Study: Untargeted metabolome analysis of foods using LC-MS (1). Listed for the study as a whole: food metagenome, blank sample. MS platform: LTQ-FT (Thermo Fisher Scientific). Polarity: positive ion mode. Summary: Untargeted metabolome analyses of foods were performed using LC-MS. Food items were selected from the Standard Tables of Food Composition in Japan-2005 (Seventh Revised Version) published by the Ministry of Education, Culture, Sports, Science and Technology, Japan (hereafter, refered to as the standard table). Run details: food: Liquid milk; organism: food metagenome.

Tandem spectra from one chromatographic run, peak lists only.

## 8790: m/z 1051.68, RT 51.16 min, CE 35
280.3392 100
356.8215 30
384.0123 15
489.5527 24
784.0699 44
1002.2931 31

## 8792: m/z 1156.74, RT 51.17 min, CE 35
724.0074 12
742.5718 18
839.4547 35
908.5051 6
982.2197 100
1043.1851 78
1131.2938 62
1133.8623 29

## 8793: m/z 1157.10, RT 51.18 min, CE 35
636.2223 14
959.6586 30
983.6659 18
1068.1183 24
1082.3408 19
1095.4663 22
1101.7820 15
1102.8257 55
1109.3096 100
1128.8230 67

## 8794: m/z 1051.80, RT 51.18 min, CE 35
740.5361 13
865.1398 23
929.9469 30
963.2072 17
973.2529 26
981.8326 17
1011.7815 30
1033.3944 25
1034.6870 100
1042.7400 25

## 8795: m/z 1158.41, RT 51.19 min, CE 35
739.4501 38
915.0068 96
916.8889 81
980.4052 89
1056.8647 41
1078.5732 50
1084.3259 100
1123.7860 41
1130.8101 54
1139.5922 43

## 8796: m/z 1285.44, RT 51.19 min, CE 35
847.8571 34
1095.8779 60
1151.6116 75
1192.9386 49
1209.3467 82
1233.6353 100
1241.5913 50
1250.1965 64
1256.0273 75
1262.9192 65

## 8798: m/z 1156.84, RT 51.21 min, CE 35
616.7466 22
741.9327 51
742.5355 43
743.4644 31
820.3267 39
898.5918 37
1051.7756 100
1055.1694 32
1114.8395 28
1138.6057 43

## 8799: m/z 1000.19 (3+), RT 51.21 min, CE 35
792.4325 16
1068.3351 40
1103.6842 48
1104.3030 12
1825.0319 14
1937.3993 17
1966.8619 14
1987.6149 100
1993.5896 31
1994.3878 20

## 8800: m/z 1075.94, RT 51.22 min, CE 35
588.5504 13
670.4949 12
723.1000 18
789.5255 19
899.8396 100
930.1741 15
974.5531 40
1003.9143 16
1017.6324 47

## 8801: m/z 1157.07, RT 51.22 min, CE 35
664.5997 29
708.4863 28
1036.9182 26
1058.3020 25
1094.5919 26
1095.7517 27
1112.4417 37
1120.4923 36
1121.8594 96
1132.9514 100

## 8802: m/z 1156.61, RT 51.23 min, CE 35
338.9286 11
421.3291 14
441.1086 4
549.0327 10
695.4471 18
766.3237 17
1056.7896 17
1107.4509 11
1134.7059 15
1141.3853 100

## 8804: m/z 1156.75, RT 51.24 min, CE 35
737.4080 46
744.8566 23
763.5013 22
796.7272 13
805.9577 34
901.2725 17
963.6670 28
1035.9551 37
1132.1675 100
1134.3759 59

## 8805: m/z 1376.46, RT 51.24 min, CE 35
950.8053 100

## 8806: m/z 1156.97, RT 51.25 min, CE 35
606.2045 12
950.7561 9
1002.6847 31
1051.9542 70
1057.7235 28
1078.7246 43
1109.8567 12
1129.5101 100
1131.7583 8
1139.8978 17

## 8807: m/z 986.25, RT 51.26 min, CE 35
742.6123 40
743.5329 47
760.7976 42
865.4984 36
889.5901 52
942.3308 70
943.1399 48
944.6848 62
964.9617 70
965.6189 100

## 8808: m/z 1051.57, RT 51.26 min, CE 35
391.7603 43
517.6036 28
628.7242 29
790.5573 28
876.7855 86
921.8097 49
931.3414 19
1025.4678 35
1033.5535 100
1037.7345 43

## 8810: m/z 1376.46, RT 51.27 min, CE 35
1828.4055 22
1916.0964 12
1932.8846 100
1943.2648 12
1953.8739 11
1957.8434 34
1973.2333 14
1980.3458 94
1987.7986 18
1992.6052 13

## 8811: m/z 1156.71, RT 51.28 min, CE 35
438.2230 9
664.4738 16
742.2582 9
902.1732 40
921.7954 15
1009.9587 26
1134.3752 100

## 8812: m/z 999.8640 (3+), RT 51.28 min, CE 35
792.3888 10
1068.3342 37
1103.7325 34
1914.8202 17
1921.5206 100
1966.8885 32
1985.6151 10
1989.0144 52
1991.6564 12
1994.4572 39

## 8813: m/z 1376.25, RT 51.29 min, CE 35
1113.3560 39
1355.7151 100

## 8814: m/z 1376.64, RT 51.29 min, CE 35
886.4391 27
1091.7882 100
1351.7749 95

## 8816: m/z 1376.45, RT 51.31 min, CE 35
1830.2072 31
1900.8878 76
1913.0577 100
1950.3992 30
1962.3033 34
1972.4935 27
1990.4481 54
1993.4264 46
1994.1735 70
1995.1970 29

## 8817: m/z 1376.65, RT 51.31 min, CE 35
1725.6686 11
1857.5953 10
1914.2792 13
1925.7926 26
1954.9260 14
1958.0507 100
1960.8132 13
1965.5598 12
1990.5320 14
1991.3075 20

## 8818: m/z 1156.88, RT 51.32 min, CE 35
742.3651 14
781.8403 10
795.4932 23
831.4398 16
865.4849 7
898.5199 10
1094.7734 6
1118.6827 100
1137.7277 6
1140.2260 67

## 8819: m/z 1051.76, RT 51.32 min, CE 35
614.5447 58
880.2893 37
943.5709 49
965.5720 32
988.7593 29
989.4304 100
1012.2111 35
1016.1985 35
1016.9655 32
1018.5038 28

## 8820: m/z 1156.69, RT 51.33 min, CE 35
763.0282 100
783.3881 48
839.8518 55
907.2616 61
910.8910 56
983.1165 72
1011.6288 90
1040.8285 76
1058.0848 79
1139.0662 99

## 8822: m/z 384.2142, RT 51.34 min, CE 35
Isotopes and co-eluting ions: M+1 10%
184.0200 29
366.2578 100

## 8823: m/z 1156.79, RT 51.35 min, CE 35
624.6606 39
864.8715 40
879.5328 57
881.6591 34
913.5309 27
926.5819 52
954.6029 33
973.2915 100
1007.9814 36
1140.6768 52

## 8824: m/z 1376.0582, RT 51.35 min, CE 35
1854.4965 81
1896.6241 33
1913.5023 96
1924.6234 100
1968.1760 34
1979.3048 43
1983.7697 89
1988.1458 31
1996.0149 32
1997.5131 28

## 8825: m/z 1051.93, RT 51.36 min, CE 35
291.0223 62
793.5874 100
921.8663 64
985.1390 28
1020.6090 29
1022.8793 43
1035.3987 86
